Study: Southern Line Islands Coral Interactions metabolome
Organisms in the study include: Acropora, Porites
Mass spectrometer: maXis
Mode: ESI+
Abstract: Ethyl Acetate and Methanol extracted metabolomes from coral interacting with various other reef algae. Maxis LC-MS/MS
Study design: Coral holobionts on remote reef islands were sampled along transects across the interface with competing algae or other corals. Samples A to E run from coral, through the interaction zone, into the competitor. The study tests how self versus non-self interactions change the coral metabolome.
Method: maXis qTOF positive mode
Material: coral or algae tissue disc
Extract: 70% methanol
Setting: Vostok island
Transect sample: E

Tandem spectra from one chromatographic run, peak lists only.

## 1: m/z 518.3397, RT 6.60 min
459.2466,100
313.2705,44
104.1052,40
460.2563,36
146.9825,24
515.3936,23
291.1654,21
250.1869,20
416.2272,18
331.1543,18
387.2143,18
316.9844,17
146.8858,17
242.2854,17
194.1602,16
463.1926,16
255.0237,16
313.3238,16
387.0694,16
433.1872,16
435.2153,16
478.2499,16
146.9972,15
342.8423,15
367.1856,15
95.0829,15
150.9394,15
178.9906,15

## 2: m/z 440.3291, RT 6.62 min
266.2834,100
182.0549,35
438.7872,33
267.2888,26
195.0977,23
266.1362,19
321.1971,19
345.2896,19
411.2552,19
129.0683,18
251.0342,18
294.1573,18
265.1111,18
380.1923,18
341.3877,17
360.8616,17
378.2737,17
256.9244,17
388.3152,17
406.2924,17
142.0273,17
270.2136,17
286.2540,16
98.9841,16
222.1002,16
276.2606,16
364.2568,16
328.2519,15

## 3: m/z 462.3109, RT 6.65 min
419.2539,100
340.2888,40
420.2564,26
125.0992,24
412.2162,22
248.1036,21
249.0796,21
351.8032,21
320.8903,20
377.1672,20
163.0775,19
192.9581,19
343.1550,19
276.0256,19
302.1751,19
460.3016,19
293.0113,18
117.0712,18
179.1421,18
181.1161,18
333.8830,18
235.1295,17
303.1827,17
269.1186,17
100.0762,17
248.1350,17
251.0089,17
295.1479,17

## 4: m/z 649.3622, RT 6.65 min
425.2639,100
389.3058,56
335.0854,32
361.2774,29
450.3035,28
390.3076,24
532.9634,22
310.1536,22
367.2947,22
407.3130,22
155.0133,21
376.7537,20
560.0647,20
145.1084,20
146.1075,20
180.1050,20
313.2458,19
364.2609,19
160.0089,18
261.0337,18
253.1799,17
295.1582,17
565.2911,17
105.0648,17
334.2905,17
392.3337,17
408.3299,17
133.1016,17

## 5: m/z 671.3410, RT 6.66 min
283.0160,100
407.1865,45
491.2417,40
363.2094,34
265.0027,32
499.4901,31
242.2819,30
271.2287,30
282.1302,30
290.8621,30
406.1931,30
319.2203,29
668.8494,29
390.3217,29
398.2338,29
669.4122,29
173.0202,28
329.2658,28
389.3146,28
485.2168,27
402.0000,27
637.2507,27
325.1794,26
471.1374,26
527.2809,26
177.0040,25
184.0759,25
213.1599,25

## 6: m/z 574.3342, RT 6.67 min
184.0731,100
389.2996,81
185.0730,61
446.2607,40
504.3329,39
445.2626,36
184.0991,35
402.2980,35
255.2071,30
106.0577,29
98.9882,28
163.0726,26
241.1806,25
390.3108,25
243.1722,25
260.0421,24
280.1648,24
368.8913,24
198.9709,24
413.5068,23
201.1611,23
109.0601,22
140.1456,22
217.1891,22
315.1761,22
372.1517,22
414.2073,22
168.0665,21

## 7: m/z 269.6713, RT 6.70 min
98.9853,100
104.1070,78
162.9463,73
184.0705,64
112.9909,61
131.1253,59
121.0244,55
238.1580,52
260.7385,52
193.0885,43
228.1748,42
225.1065,42
192.9613,41
240.0323,41
255.0714,41
188.0167,40
259.9453,40
198.9654,39
222.9200,39
224.9871,39
111.1171,38
210.9658,38
244.0188,38
185.0483,36
254.9856,36
194.9904,35
225.1633,35
109.0975,35

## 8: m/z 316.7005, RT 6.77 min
261.1555,100
184.0735,64
236.9831,63
149.0299,61
158.0440,59
113.0705,58
250.1335,56
270.1550,52
217.1131,51
232.0909,49
159.0816,48
162.9457,47
205.1299,47
263.0932,47
193.0830,46
210.9678,46
216.1112,46
106.0835,45
237.0260,45
279.1133,45
314.3042,45
117.0715,44
219.2180,44
266.7604,43
227.0818,42
296.9774,42
50.0632,41
206.1317,41

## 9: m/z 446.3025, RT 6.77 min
184.0858,100
405.2238,89
314.0678,86
203.0287,83
437.1950,81
195.1350,79
177.0865,76
242.0378,76
195.0989,75
270.1552,75
275.1308,75
279.1865,75
419.1780,75
359.2670,73
398.2664,73
138.0542,71
210.0743,71
221.0962,71
242.1462,71
365.1625,71
327.0419,70
414.7791,70
248.1104,68
391.2288,68
444.2305,68
173.0599,65
394.8657,65
372.2903,63

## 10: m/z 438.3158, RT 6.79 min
266.2823,100
111.1170,43
402.2995,33
220.0230,28
285.3120,28
260.7737,28
272.0983,28
153.1260,27
182.0590,27
121.0192,26
185.0157,26
128.9441,25
228.9901,25
420.3343,25
144.0651,24
148.0847,24
99.0416,24
390.3010,24
239.2711,23
255.2620,23
261.1659,23
262.0705,23
359.9739,23
324.2688,23
277.2607,22
135.1093,21
184.0721,21
399.2557,21

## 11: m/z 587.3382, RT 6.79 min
445.2748,100
504.3496,77
395.6884,72
507.2141,63
230.9356,56
482.3538,56
104.1041,54
288.0451,52
323.2123,51
277.1315,49
305.1756,46
321.1759,46
258.0168,44
526.2629,44
196.0757,43
334.0399,42
351.9492,41
459.2173,41
505.6572,41
585.3258,41
495.2694,40
562.2437,39
168.0768,38
238.9387,38
257.0363,38
472.2879,37
508.2115,37
525.2311,37

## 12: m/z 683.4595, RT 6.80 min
104.1075,100
504.3414,44
445.2679,38
505.3467,30
303.1570,26
380.1964,23
502.3435,23
264.1658,22
105.1098,21
395.2846,21
501.8270,21
508.7456,20
520.3031,20
282.0102,19
331.2193,19
335.1102,19
446.2517,19
567.2953,19
634.3206,19
145.0966,19
472.7898,19
512.3704,18
189.1235,18
263.0510,18
305.0991,17
472.3008,17
490.3649,17
528.8367,17

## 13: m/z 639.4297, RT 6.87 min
104.1086,100
445.2768,65
504.3425,50
435.2290,46
127.0732,42
615.2788,41
456.7951,40
179.1615,39
567.3446,39
493.8503,37
305.1315,35
319.2217,35
153.9897,33
201.0150,33
353.1575,33
159.0996,32
505.7797,32
377.1805,32
447.2740,32
389.0545,31
134.0707,30
165.0872,30
462.8214,29
253.0987,28
289.1788,28
468.7536,28
280.1158,28
317.1413,28

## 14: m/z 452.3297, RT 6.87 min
280.3015,100
99.0836,36
221.2388,27
184.0722,27
291.8554,26
98.9843,26
181.0152,25
437.1453,25
296.9301,25
312.0155,25
358.8808,25
452.3324,24
278.1340,24
353.9958,24
391.2757,24
261.0189,23
269.1361,23
351.1420,23
420.2990,23
216.0298,22
275.1975,22
291.2233,21
406.2405,21
109.0958,21
193.1775,21
281.2961,21
363.2414,21
369.1291,21

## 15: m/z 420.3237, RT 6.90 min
109.1052,100
402.3002,89
156.0655,78
388.2816,78
144.0623,74
321.1420,71
221.0512,68
142.0847,58
187.1475,57
180.1057,54
142.0586,53
218.9326,53
168.0979,51
208.0971,51
161.0922,50
147.1154,50
313.1977,50
135.0611,49
221.1469,49
239.1342,49
192.9623,48
360.2785,48
146.9822,46
128.0374,45
184.0693,45
196.0913,45
204.1139,45
138.0638,44

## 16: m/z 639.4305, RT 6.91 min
446.2793,100
383.1331,90
365.1309,80
526.2780,80
189.0884,79
637.3185,79
118.0925,77
227.9588,75
305.1382,75
286.3155,71
289.1583,69
164.9184,67
367.2389,67
367.1474,66
233.1477,64
363.1425,64
593.0539,64
371.1588,62
485.0609,62
636.4696,62
251.1612,61
366.1298,61
489.0361,61
512.7052,61
273.1441,59
377.2575,59
325.2021,57
393.2267,57

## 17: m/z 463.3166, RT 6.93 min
168.0782,100
445.2936,79
461.2873,53
292.3240,52
127.0374,50
136.9315,46
461.2485,46
341.0095,42
107.0903,39
175.1213,39
270.9702,39
325.1728,39
400.1711,39
188.0631,38
231.0974,37
121.0609,36
139.0076,36
287.1069,36
353.1640,36
354.8154,36
112.0506,35
181.0816,35
199.0917,35
295.2442,35
337.1489,35
362.2472,35
149.0916,34
156.0734,34

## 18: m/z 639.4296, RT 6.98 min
376.1408,100
636.4941,93
269.1487,85
323.0125,85
582.1833,85
554.2642,83
309.9267,79
257.2122,76
319.2177,76
485.9507,74
587.2029,74
164.9233,72
371.1710,72
469.2916,72
383.2185,71
133.0813,69
277.1088,69
511.2726,69
518.3763,69
261.1342,67
365.1357,67
366.1333,67
403.1633,67
571.1759,66
119.0873,64
349.2763,64
451.8901,62
466.9834,62

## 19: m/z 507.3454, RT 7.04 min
184.0717,100
445.2661,89
277.1843,88
104.1071,68
505.3306,66
446.2816,64
283.2218,63
391.1962,57
453.4779,57
125.0000,55
211.0877,55
186.0896,53
384.9737,52
112.1139,50
259.1149,50
358.8951,50
166.0678,49
270.3156,49
199.0329,48
314.2902,48
336.0987,48
442.1594,48
296.2062,47
313.2219,46
345.2089,46
153.0523,45
314.1968,45
371.1525,45

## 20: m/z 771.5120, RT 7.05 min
104.1042,100
503.0162,100
375.2441,98
221.1407,90
539.1674,85
401.2511,83
385.2354,81
184.0750,77
178.1157,73
406.2874,73
451.1159,73
504.3383,73
378.1157,71
387.2146,71
475.2083,65
665.1501,65
769.1401,65
378.2938,63
391.3340,63
401.1515,63
430.9824,63
334.2804,62
370.9436,62
625.3702,62
337.2601,60
501.2901,60
744.4794,60
373.2703,58

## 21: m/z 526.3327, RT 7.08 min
341.3034,100
184.0757,91
342.3047,52
96.0949,44
402.8597,43
421.2742,41
491.3095,41
303.0693,39
285.2745,39
225.9168,35
233.0868,35
261.1246,35
262.2483,35
410.4454,35
234.0815,34
312.3210,34
155.0099,32
106.0487,31
395.2221,31
300.9041,31
381.2768,31
395.0005,31
265.1442,30
249.1903,29
323.2273,29
351.2707,29
453.2513,29
487.2284,29

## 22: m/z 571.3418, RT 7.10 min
301.1386,100
293.1702,55
291.2261,37
445.2633,32
292.2284,25
116.8520,22
286.3084,20
428.2144,20
549.1543,20
133.0884,19
119.0807,19
275.1309,19
149.0893,18
271.3245,18
185.0728,18
290.0352,18
159.0742,17
77.9692,17
261.1599,17
385.4698,17
425.2295,17
127.1492,16
138.0566,16
294.1771,16
368.3530,16
123.0398,16
129.0121,16
293.2070,16

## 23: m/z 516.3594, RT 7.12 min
459.2792,100
457.2649,57
458.2706,23
460.2781,20
421.3263,19
250.9776,18
263.1413,18
258.2598,17
121.0718,15
211.1279,15
301.1530,15
222.0202,15
297.1622,15
390.4597,15
129.0910,14
360.1777,14
104.1080,14
146.9750,14
329.2191,14
486.2174,14
246.8577,13
291.1917,13
270.3059,13
460.3144,13
459.2256,13
236.1654,12
262.1123,12
271.3141,12

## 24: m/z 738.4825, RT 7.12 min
460.3025,100
462.3166,41
461.3065,29
735.4205,29
461.3607,26
301.1521,26
137.0945,24
348.9980,24
468.9501,23
351.0013,22
508.7679,22
380.3322,21
270.3184,21
356.2412,21
448.3042,21
116.1064,20
214.9801,20
362.1976,20
397.2418,20
538.3442,20
253.1073,20
388.2406,20
419.1888,19
335.2267,18
420.3056,18
353.2161,18
389.2650,18
459.0593,18

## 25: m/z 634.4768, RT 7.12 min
133.0839,100
270.3135,71
291.2304,46
292.2402,38
247.2028,36
177.1137,26
350.2895,21
165.1326,20
293.2228,19
301.1348,19
179.1129,18
445.1911,18
618.4376,17
517.0483,17
147.1150,17
195.1042,16
273.2232,16
293.2467,16
349.2100,16
352.2068,16
353.2722,16
345.1935,16
326.8148,16
127.1378,15
165.0943,15
191.1461,15
271.3260,15
272.3150,15

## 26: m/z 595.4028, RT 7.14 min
270.3141,100
104.1063,34
226.0153,27
307.1854,27
119.0847,26
319.1598,21
459.7381,21
133.0651,20
425.1020,19
321.3474,19
465.2340,19
335.2161,18
467.2109,18
532.3994,18
215.0912,17
317.2042,17
184.0737,17
285.3358,16
301.1380,16
416.0771,16
501.4770,16
535.1953,16
195.0655,16
286.3217,15
290.2553,15
371.1658,15
164.0425,15
299.1869,15

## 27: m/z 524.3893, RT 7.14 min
184.0717,100
104.1054,22
341.3019,13
522.5964,11
506.3580,10
521.3556,9
185.0747,9
124.9994,9
341.1014,8
521.3264,8
68.9196,7
135.0793,7
215.1175,7
347.1789,7
207.0930,7
123.1106,7
283.8785,7
64.0071,6
343.2552,6
243.2096,6
446.2841,6
427.2303,6
148.1284,6
163.0727,6
406.9403,6
183.0179,6
215.2022,6
136.9293,5

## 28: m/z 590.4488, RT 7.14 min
133.0833,100
247.2003,98
291.2320,86
121.0653,66
335.2493,65
248.2107,50
513.2452,48
149.1329,40
311.2207,38
472.2536,38
372.1635,37
175.1040,36
260.0512,36
496.2314,36
117.0887,36
223.1518,36
104.1063,35
177.1050,35
127.1469,34
165.0906,34
349.1814,33
543.4320,33
194.1076,33
320.1889,33
149.0892,32
209.1201,32
292.2324,32
293.1686,32

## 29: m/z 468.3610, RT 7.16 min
294.3119,100
295.3250,73
98.9852,55
312.3306,46
465.3080,37
286.3242,36
99.0023,35
155.0113,35
168.0772,35
182.0474,33
336.0480,33
383.1603,33
221.0846,32
235.0753,32
108.0918,31
349.7653,31
449.3277,30
209.1233,29
296.3185,29
466.3167,29
347.1126,29
409.2488,29
225.0710,28
347.1646,28
133.0538,27
133.0997,27
179.0708,27
211.1400,27

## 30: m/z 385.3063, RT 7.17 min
181.0509,100
286.3120,89
137.0972,72
337.0594,70
109.0645,66
167.1083,66
270.3126,64
207.0274,61
109.0998,59
271.3181,59
316.7086,59
53.0049,57
187.1556,57
216.0091,57
224.0450,57
285.0740,57
255.1036,55
192.8842,54
209.1175,53
153.0524,51
166.1244,51
247.0929,51
292.0490,51
119.0830,50
237.9311,50
249.1778,50
231.1340,49
302.0031,49
